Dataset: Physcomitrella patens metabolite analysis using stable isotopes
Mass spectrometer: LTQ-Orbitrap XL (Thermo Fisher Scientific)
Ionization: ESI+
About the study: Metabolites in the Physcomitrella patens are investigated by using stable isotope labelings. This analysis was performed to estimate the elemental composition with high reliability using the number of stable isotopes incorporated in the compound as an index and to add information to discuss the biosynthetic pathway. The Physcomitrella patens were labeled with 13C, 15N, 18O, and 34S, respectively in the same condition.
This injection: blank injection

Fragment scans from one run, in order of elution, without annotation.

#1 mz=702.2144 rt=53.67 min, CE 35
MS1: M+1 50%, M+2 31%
VS (50-100%):
444.926 / 428.976 / 666.617
S (15-50%):
370.962 / 355.175 / 281.145
M (4-15%):
297.033 / 223.130 / 665.685 / 267.009

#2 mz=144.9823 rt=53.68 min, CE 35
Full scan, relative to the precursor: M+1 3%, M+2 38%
VS (50-100%):
103.894

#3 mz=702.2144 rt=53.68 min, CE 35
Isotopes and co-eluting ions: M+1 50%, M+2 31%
VS (50-100%):
445.993 / 430.002 / 667.722 / 429.052 / 444.950
S (15-50%):
666.987 / 684.190 / 685.408 / 371.090 / 356.136

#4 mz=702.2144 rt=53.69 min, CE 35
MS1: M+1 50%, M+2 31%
VS (50-100%):
668.380 / 447.011 / 431.125
S (15-50%):
429.058 / 685.364 / 444.991 / 373.079 / 643.572 / 446.136 / 370.899

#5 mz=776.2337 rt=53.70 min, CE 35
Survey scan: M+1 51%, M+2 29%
VS (50-100%):
502.845 / 758.774 / 281.119 / 740.814 / 740.193
S (15-50%):
429.011 / 444.819 / 759.647 / 371.135 / 355.279

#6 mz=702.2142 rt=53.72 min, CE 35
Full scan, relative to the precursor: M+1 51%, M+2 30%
VS (50-100%):
444.977 / 666.555 / 429.085
S (15-50%):
370.995 / 355.122 / 281.160 / 223.146 / 296.918
M (4-15%):
650.587 / 267.143

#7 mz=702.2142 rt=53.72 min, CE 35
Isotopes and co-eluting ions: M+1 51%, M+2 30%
VS (50-100%):
430.125 / 667.654 / 446.020 / 429.297 / 666.924 / 444.977 / 684.614
S (15-50%):
372.029 / 370.956 / 355.149

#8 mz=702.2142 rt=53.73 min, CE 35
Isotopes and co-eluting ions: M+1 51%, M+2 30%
VS (50-100%):
668.590 / 446.958 / 430.994 / 685.549
S (15-50%):
667.778 / 445.010 / 429.015 / 430.067 / 357.127 / 445.857

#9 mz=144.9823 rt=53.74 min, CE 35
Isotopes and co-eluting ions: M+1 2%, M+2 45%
VS (50-100%):
103.887

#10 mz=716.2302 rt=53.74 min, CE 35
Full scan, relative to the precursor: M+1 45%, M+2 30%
VS (50-100%):
429.028 / 444.992
S (15-50%):
371.042 / 355.149 / 341.141 / 281.069 / 266.949
M (4-15%):
296.969 / 666.238 / 223.133

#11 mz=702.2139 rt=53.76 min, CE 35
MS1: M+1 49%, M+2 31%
VS (50-100%):
444.903 / 428.959
S (15-50%):
666.309 / 371.000 / 666.970 / 355.127 / 281.125
M (4-15%):
223.122 / 297.118 / 665.525

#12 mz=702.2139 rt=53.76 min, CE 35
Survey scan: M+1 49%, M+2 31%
VS (50-100%):
667.556 / 445.092 / 445.980
S (15-50%):
430.073 / 429.028 / 370.844 / 372.035 / 685.654 / 684.915 / 356.138

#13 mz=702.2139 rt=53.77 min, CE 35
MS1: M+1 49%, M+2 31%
VS (50-100%):
668.691 / 446.980 / 431.048
S (15-50%):
444.871 / 667.740 / 428.996 / 446.037 / 685.523 / 357.086 / 373.016

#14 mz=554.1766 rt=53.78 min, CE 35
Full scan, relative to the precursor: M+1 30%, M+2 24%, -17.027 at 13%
VS (50-100%):
370.906 / 536.299
S (15-50%):
518.934 / 473.294 / 505.462 / 535.130 / 490.869 / 509.374
M (4-15%):
493.437 / 523.443

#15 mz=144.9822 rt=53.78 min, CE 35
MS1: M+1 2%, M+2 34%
VS (50-100%):
103.962

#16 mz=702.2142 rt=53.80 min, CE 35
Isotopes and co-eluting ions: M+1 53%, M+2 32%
VS (50-100%):
444.919 / 429.094 / 666.560 / 370.965
S (15-50%):
355.120 / 281.138 / 223.039
M (4-15%):
296.993 / 665.702 / 207.153

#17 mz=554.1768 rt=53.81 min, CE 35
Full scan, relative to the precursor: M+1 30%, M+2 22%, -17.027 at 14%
VS (50-100%):
371.095 / 536.192
S (15-50%):
535.260 / 518.868
M (4-15%):
508.862 / 505.173 / 494.420 / 507.595 / 491.350 / 523.326

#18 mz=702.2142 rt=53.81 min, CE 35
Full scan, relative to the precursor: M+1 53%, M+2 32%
VS (50-100%):
667.142 / 429.990 / 445.968 / 428.993 / 667.906
S (15-50%):
444.900 / 370.947 / 372.075 / 684.649 / 281.182

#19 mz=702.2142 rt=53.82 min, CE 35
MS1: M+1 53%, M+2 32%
VS (50-100%):
668.764 / 447.039 / 431.114
S (15-50%):
428.963 / 444.830 / 445.851 / 667.878 / 373.060 / 430.152 / 370.997

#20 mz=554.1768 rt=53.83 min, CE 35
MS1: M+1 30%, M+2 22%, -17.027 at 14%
VS (50-100%):
372.059 / 536.622 / 537.339
S (15-50%):
370.885 / 523.106 / 509.263 / 519.869 / 505.284 / 490.943 / 510.398

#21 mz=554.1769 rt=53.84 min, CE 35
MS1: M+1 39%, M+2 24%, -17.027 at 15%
VS (50-100%):
370.916
S (15-50%):
536.136
M (4-15%):
518.868 / 535.127

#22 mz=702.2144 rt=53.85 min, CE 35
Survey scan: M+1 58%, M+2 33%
VS (50-100%):
429.025 / 666.733 / 445.116
S (15-50%):
370.976 / 355.102 / 665.905 / 341.060 / 683.819 / 223.069
M (4-15%):
281.121

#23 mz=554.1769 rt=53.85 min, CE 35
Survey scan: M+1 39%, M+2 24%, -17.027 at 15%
VS (50-100%):
537.053 / 371.998 / 371.011 / 491.236 / 519.758
S (15-50%):
536.259 / 505.310 / 523.071 / 537.715 / 506.277

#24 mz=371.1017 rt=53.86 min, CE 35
VS (50-100%):
355.040

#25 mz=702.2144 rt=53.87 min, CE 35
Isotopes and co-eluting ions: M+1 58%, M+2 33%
VS (50-100%):
667.568 / 445.935 / 430.033
S (15-50%):
444.910 / 666.818 / 429.033 / 370.925 / 371.920 / 356.136 / 684.531

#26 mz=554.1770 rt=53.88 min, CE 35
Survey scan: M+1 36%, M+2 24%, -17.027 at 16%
VS (50-100%):
370.992
S (15-50%):
536.048
M (4-15%):
518.789

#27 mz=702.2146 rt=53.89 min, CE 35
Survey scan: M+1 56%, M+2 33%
VS (50-100%):
429.072 / 444.899 / 666.554
S (15-50%):
371.051 / 355.059 / 281.106 / 341.039 / 683.875
M (4-15%):
665.618 / 296.932

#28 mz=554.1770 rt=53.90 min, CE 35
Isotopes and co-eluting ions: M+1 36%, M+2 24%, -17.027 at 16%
VS (50-100%):
537.371 / 372.007 / 536.393 / 523.187 / 371.075 / 491.243
S (15-50%):
509.272 / 505.366 / 519.262 / 519.938

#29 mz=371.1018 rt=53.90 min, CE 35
VS (50-100%):
355.035

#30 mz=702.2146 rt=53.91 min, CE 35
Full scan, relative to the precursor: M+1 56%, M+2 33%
VS (50-100%):
430.075 / 667.858 / 445.982 / 428.917 / 444.916 / 667.124
S (15-50%):
371.962 / 356.032 / 370.993 / 684.897
